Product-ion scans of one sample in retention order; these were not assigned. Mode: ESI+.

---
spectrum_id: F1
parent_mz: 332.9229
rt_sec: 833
masses: [187.891, 214.884, 218.869, 236.874, 247.895, 258.931, 261.911, 263.902, 267.894, 280.919, 281.913, 283.922, 284.889, 292.916, 293.895, 308.899, 309.903, 320.364]
heights: [0.14, 0.13, 0.15, 0.15, 0.13, 0.17, 0.21, 0.29, 0.12, 0.18, 0.27, 0.15, 0.21, 0.16, 0.16, 0.25, 1.00, 0.13]

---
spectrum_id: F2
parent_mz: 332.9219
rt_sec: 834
masses: [204.889, 219.874, 222.901, 226.899, 236.903, 240.911, 245.889, 254.887, 261.900, 267.890, 281.910, 286.865, 288.877, 290.925, 304.922, 307.912, 308.898, 309.908]
heights: [0.27, 0.16, 0.43, 0.17, 0.13, 0.20, 0.14, 0.26, 0.15, 0.14, 0.28, 0.25, 0.18, 0.18, 0.15, 0.24, 0.40, 1.00]

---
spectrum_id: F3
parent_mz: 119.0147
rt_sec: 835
masses: [87.966, 90.946, 94.016, 94.944, 96.009, 97.006, 99.010, 99.950, 107.015, 108.015, 111.967, 112.982, 113.963, 114.024, 116.026, 117.017, 117.047, 119.015]
heights: [0.07, 0.06, 0.14, 0.09, 0.17, 0.13, 0.21, 0.05, 0.10, 1.00, 0.10, 0.05, 0.21, 0.09, 0.09, 0.09, 0.10, 0.12]

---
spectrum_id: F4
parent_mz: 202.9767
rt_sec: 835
masses: [115.977, 116.973, 117.964, 118.942, 121.958, 125.965, 134.984, 144.981, 150.969, 158.983, 160.964, 174.984, 175.976, 178.976, 179.978, 180.986, 191.091, 193.986]
heights: [0.18, 0.84, 0.16, 0.18, 0.20, 0.17, 0.20, 0.18, 0.15, 0.16, 1.00, 0.20, 0.38, 0.94, 0.27, 0.16, 0.14, 0.16]

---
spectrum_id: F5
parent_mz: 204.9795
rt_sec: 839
masses: [113.964, 121.968, 132.960, 145.966, 158.976, 160.987, 162.969, 163.984, 167.973, 170.950, 171.931, 175.984, 176.983, 180.951, 181.996, 183.021, 183.988, 187.126]
heights: [0.13, 0.20, 0.20, 0.15, 0.26, 0.21, 0.17, 0.14, 0.13, 0.15, 0.13, 0.16, 1.00, 0.12, 0.50, 0.29, 0.12, 0.12]

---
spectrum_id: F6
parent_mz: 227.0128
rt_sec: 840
masses: [74.958, 98.976, 113.960, 125.985, 132.953, 140.000, 144.984, 145.930, 157.985, 158.015, 161.972, 176.026, 184.991, 185.985, 186.977, 203.995, 204.018, 206.951]
heights: [0.18, 0.81, 0.40, 0.19, 0.15, 0.51, 0.21, 0.12, 0.20, 1.00, 0.18, 0.13, 0.12, 0.55, 0.16, 0.14, 0.27, 0.13]

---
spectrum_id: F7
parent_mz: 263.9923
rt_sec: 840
masses: [131.973, 136.955, 142.947, 157.966, 158.980, 159.980, 175.974, 190.987, 193.984, 198.983, 209.986, 216.981, 217.991, 219.941, 221.985, 223.047, 225.996, 253.919]
heights: [0.23, 0.13, 0.14, 0.18, 0.20, 0.24, 1.00, 0.18, 0.31, 0.15, 0.31, 0.22, 0.14, 0.13, 0.89, 0.16, 0.15, 0.21]

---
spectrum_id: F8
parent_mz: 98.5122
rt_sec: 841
masses: [77.999, 86.006, 87.004, 90.948, 96.009, 97.009]
heights: [0.20, 0.09, 1.00, 0.04, 0.57, 0.07]

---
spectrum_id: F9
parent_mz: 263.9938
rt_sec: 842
masses: [124.967, 131.953, 132.965, 142.995, 147.120, 149.960, 157.967, 159.979, 165.970, 174.990, 175.975, 193.986, 203.969, 212.008, 216.982, 221.936, 221.983, 223.996]
heights: [0.13, 0.19, 0.15, 0.21, 0.18, 0.34, 0.28, 0.15, 0.12, 0.25, 0.70, 0.27, 0.17, 0.12, 0.15, 0.19, 1.00, 0.16]

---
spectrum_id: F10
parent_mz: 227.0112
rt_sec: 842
masses: [98.975, 113.964, 131.969, 140.005, 143.993, 144.984, 157.989, 158.013, 162.009, 162.993, 167.971, 176.024, 181.000, 181.031, 185.981, 186.956, 203.994, 204.971]
heights: [0.51, 0.27, 0.35, 0.17, 0.16, 0.54, 0.46, 1.00, 0.21, 0.55, 0.20, 0.46, 0.29, 0.18, 0.68, 0.28, 0.35, 0.29]

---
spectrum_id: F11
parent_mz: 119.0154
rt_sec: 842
masses: [90.946, 96.009, 107.015, 108.016, 113.952, 117.019, 119.012]
heights: [0.10, 0.12, 0.18, 1.00, 0.19, 0.20, 0.13]

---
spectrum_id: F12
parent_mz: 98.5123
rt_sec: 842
masses: [77.999, 86.007, 87.005, 95.010, 96.009]
heights: [0.14, 0.08, 1.00, 0.06, 0.32]

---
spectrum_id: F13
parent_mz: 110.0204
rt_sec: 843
masses: [77.999, 82.998, 86.006, 87.004, 95.010, 96.010, 98.014, 99.014]
heights: [0.16, 0.07, 0.07, 1.00, 0.05, 0.43, 0.07, 0.33]

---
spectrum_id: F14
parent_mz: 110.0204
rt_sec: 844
masses: [77.999, 82.998, 86.008, 87.004, 95.011, 96.010, 98.015, 99.013, 99.948]
heights: [0.24, 0.07, 0.09, 1.00, 0.05, 0.46, 0.05, 0.40, 0.06]

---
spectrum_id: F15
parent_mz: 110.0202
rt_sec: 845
masses: [77.999, 86.006, 87.004, 96.009, 98.015, 99.013, 108.015, 110.019]
heights: [0.25, 0.08, 1.00, 0.52, 0.11, 0.37, 0.04, 0.06]

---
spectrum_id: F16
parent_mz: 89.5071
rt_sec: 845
masses: [77.999, 86.007, 87.004]
heights: [0.10, 0.07, 1.00]

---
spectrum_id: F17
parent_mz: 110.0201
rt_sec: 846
masses: [78.000, 86.007, 87.004, 95.012, 96.009, 98.014, 99.013, 99.947, 110.021]
heights: [0.13, 0.15, 1.00, 0.04, 0.51, 0.09, 0.35, 0.08, 0.05]

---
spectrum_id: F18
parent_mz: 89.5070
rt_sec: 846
masses: [77.999, 86.007, 87.004]
heights: [0.08, 0.08, 1.00]

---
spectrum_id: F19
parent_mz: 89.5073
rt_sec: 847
masses: [77.999, 86.006, 87.004]
heights: [0.20, 0.08, 1.00]

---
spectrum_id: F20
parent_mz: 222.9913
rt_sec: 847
masses: [97.969, 111.968, 116.912, 139.967, 139.997, 141.957, 151.011, 158.976, 159.968, 175.980, 176.980, 181.926, 182.983, 183.973, 199.999, 200.985, 201.142, 203.977]
heights: [0.49, 0.21, 0.15, 0.29, 0.13, 1.00, 0.11, 0.21, 1.00, 0.22, 0.11, 0.20, 0.85, 0.13, 0.22, 0.12, 0.12, 0.12]

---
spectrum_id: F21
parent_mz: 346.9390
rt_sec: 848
masses: [136.064, 233.892, 250.894, 268.906, 269.907, 281.913, 282.881, 287.978, 294.923, 300.897, 305.916, 306.910, 321.923, 322.916, 323.922, 324.918, 325.914, 340.920]
heights: [0.09, 0.16, 0.10, 0.27, 0.12, 0.22, 0.07, 0.07, 0.09, 0.08, 0.24, 0.07, 0.18, 0.85, 1.00, 0.15, 0.09, 0.15]

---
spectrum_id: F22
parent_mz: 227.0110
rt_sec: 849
masses: [84.959, 98.976, 102.010, 113.964, 114.965, 127.975, 131.974, 140.002, 140.998, 143.963, 152.100, 157.976, 158.012, 162.995, 163.968, 176.023, 180.157, 185.982]
heights: [0.11, 0.24, 0.12, 0.39, 0.25, 0.11, 0.34, 0.33, 0.14, 0.14, 0.11, 0.13, 1.00, 0.17, 0.12, 0.22, 0.12, 0.35]

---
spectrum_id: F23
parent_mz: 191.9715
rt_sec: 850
masses: [114.967, 126.074, 132.958, 134.978, 142.955, 143.961, 148.972, 150.969, 164.028, 164.989, 167.970, 172.979, 173.959, 173.978, 174.981, 185.985, 189.972, 191.970]
heights: [0.14, 0.12, 0.97, 0.18, 0.38, 0.11, 0.19, 0.51, 0.10, 0.19, 0.11, 0.15, 0.25, 0.22, 0.11, 0.11, 0.11, 1.00]

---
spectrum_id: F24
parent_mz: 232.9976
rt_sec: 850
masses: [114.951, 131.930, 132.916, 132.949, 142.954, 144.924, 144.956, 147.028, 150.938, 160.995, 173.979, 179.980, 191.973, 192.987, 208.932, 208.968, 208.997, 209.982]
heights: [0.15, 0.15, 0.16, 0.16, 0.37, 0.19, 0.22, 0.17, 0.17, 0.17, 0.21, 0.21, 1.00, 0.15, 0.16, 0.17, 0.16, 0.56]

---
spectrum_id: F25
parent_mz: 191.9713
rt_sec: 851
masses: [130.960, 132.958, 142.955, 143.995, 149.958, 150.968, 157.953, 159.954, 162.971, 164.983, 168.945, 168.981, 169.965, 173.958, 174.967, 179.000, 179.989, 191.971]
heights: [0.08, 1.00, 0.26, 0.08, 0.12, 0.36, 0.09, 0.08, 0.08, 0.09, 0.11, 0.09, 0.10, 0.27, 0.12, 0.08, 0.09, 0.84]

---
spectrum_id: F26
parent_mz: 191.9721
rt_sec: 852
masses: [128.024, 129.970, 129.994, 131.929, 131.953, 132.960, 142.957, 146.977, 148.111, 150.968, 157.970, 162.970, 168.944, 168.983, 173.965, 173.988, 184.966, 191.972]
heights: [0.14, 0.13, 0.12, 0.20, 0.19, 0.99, 0.13, 0.14, 0.13, 0.88, 0.12, 0.10, 0.15, 0.10, 0.23, 0.17, 0.11, 1.00]

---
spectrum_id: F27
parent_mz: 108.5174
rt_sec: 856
masses: [76.997, 86.007, 87.004, 88.007, 95.025, 96.011]
heights: [0.12, 0.16, 1.00, 0.16, 0.23, 0.34]

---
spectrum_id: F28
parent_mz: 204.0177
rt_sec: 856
masses: [132.963, 142.002, 142.955, 145.008, 150.969, 157.973, 158.977, 159.966, 161.958, 175.971, 175.996, 176.986, 181.000, 181.026, 181.936, 181.992, 193.984, 194.033]
heights: [0.26, 0.13, 0.18, 0.15, 0.16, 0.12, 0.51, 0.19, 0.12, 0.17, 0.13, 1.00, 0.18, 0.21, 0.13, 0.14, 0.20, 0.14]

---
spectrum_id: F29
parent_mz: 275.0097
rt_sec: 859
masses: [132.960, 150.959, 155.971, 158.940, 173.986, 187.991, 191.973, 192.986, 207.023, 209.978, 210.984, 211.005, 214.986, 222.949, 230.058, 232.994, 233.993, 251.994]
heights: [1.00, 0.21, 0.22, 0.28, 0.29, 0.17, 0.86, 0.20, 0.29, 0.47, 0.20, 0.19, 0.72, 0.18, 0.18, 0.34, 0.26, 0.21]

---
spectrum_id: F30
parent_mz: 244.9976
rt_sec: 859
masses: [101.003, 128.957, 132.958, 141.963, 144.988, 149.960, 155.897, 156.981, 167.972, 175.976, 176.985, 193.988, 202.975, 203.972, 204.013, 204.979, 221.983, 222.990]
heights: [0.11, 0.09, 0.19, 0.12, 0.10, 0.15, 0.09, 0.33, 0.18, 0.38, 0.26, 0.25, 0.10, 0.23, 0.11, 0.37, 1.00, 0.54]

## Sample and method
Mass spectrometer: maXis
Sample: run type: blank
Project: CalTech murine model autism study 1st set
